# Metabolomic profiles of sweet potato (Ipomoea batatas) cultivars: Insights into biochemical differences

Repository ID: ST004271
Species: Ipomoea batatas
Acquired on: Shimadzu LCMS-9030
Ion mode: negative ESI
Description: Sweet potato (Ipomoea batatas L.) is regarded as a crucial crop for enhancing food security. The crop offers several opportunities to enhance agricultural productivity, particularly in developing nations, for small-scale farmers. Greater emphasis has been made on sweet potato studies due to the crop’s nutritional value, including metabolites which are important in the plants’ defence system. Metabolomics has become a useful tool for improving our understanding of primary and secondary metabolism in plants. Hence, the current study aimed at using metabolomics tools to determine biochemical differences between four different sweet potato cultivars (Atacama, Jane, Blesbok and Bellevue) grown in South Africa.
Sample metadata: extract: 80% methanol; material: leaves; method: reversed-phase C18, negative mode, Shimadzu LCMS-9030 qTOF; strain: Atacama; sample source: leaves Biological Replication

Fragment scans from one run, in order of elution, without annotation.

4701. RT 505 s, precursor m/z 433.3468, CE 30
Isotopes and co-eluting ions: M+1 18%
#m/e;I(rel)
265.1596;573
433.3469;999

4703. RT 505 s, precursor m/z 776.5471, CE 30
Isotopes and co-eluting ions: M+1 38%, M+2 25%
#m/e;I(rel)
740.5720;999

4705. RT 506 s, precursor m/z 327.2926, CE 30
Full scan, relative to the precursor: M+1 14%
#m/e;I(rel)
281.2849;999

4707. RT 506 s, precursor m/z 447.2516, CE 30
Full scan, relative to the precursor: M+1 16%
#m/e;I(rel)
279.2334;999

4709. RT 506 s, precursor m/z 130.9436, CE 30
#m/e;I(rel)
100.9335;999

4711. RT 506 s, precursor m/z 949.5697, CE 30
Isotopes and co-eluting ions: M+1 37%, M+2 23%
#m/e;I(rel)
949.5728;999

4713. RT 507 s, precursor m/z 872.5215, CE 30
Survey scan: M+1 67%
#m/e;I(rel)
100.9333;688
130.9446;999
316.3269;144
611.9958;188

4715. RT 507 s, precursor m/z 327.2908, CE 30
#m/e;I(rel)
281.2865;999

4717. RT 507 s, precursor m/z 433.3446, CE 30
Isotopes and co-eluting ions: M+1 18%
#m/e;I(rel)
433.3443;999

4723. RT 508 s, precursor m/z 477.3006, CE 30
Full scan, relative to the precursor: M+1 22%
#m/e;I(rel)
309.2816;999

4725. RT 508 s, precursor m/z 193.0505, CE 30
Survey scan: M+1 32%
#m/e;I(rel)
102.9322;195
133.0283;999
134.0376;325

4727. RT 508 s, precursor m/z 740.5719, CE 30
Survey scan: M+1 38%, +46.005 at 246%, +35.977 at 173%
#m/e;I(rel)
560.5065;999

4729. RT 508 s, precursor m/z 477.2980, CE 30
#m/e;I(rel)
309.2811;999

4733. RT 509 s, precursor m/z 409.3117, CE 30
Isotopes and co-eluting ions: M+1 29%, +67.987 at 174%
#m/e;I(rel)
335.2380;195
409.3114;999

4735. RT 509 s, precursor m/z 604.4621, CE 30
#m/e;I(rel)
350.2360;223
604.4645;999

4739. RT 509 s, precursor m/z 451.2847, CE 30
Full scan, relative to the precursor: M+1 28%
#m/e;I(rel)
283.2643;999

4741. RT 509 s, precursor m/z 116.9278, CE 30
#m/e;I(rel)
100.9268;999

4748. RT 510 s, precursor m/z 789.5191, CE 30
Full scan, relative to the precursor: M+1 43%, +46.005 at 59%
#m/e;I(rel)
277.2192;312
743.5770;201
789.5209;999

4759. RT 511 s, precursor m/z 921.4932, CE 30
#m/e;I(rel)
398.1620;209
921.4984;999

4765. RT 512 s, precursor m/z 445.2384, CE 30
#m/e;I(rel)
277.2168;999

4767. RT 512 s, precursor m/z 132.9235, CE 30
#m/e;I(rel)
100.9339;999

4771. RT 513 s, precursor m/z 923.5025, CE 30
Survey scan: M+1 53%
#m/e;I(rel)
152.9953;327
171.0054;724
433.2370;526
923.5083;999

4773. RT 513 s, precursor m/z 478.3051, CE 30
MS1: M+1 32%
#m/e;I(rel)
309.2839;351
310.2828;999

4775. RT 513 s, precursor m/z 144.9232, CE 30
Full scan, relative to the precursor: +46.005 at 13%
#m/e;I(rel)
100.9327;999

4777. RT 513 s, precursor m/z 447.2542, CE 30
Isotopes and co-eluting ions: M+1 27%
#m/e;I(rel)
279.2336;999

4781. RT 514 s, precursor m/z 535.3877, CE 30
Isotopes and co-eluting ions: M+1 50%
#m/e;I(rel)
489.3814;999

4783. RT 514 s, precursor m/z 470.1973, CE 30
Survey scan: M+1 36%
#m/e;I(rel)
381.2145;999

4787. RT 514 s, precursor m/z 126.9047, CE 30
#m/e;I(rel)
126.9025;999

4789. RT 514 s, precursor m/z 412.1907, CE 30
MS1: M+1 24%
#m/e;I(rel)
283.2661;999

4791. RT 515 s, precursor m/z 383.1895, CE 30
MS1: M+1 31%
#m/e;I(rel)
116.9281;999
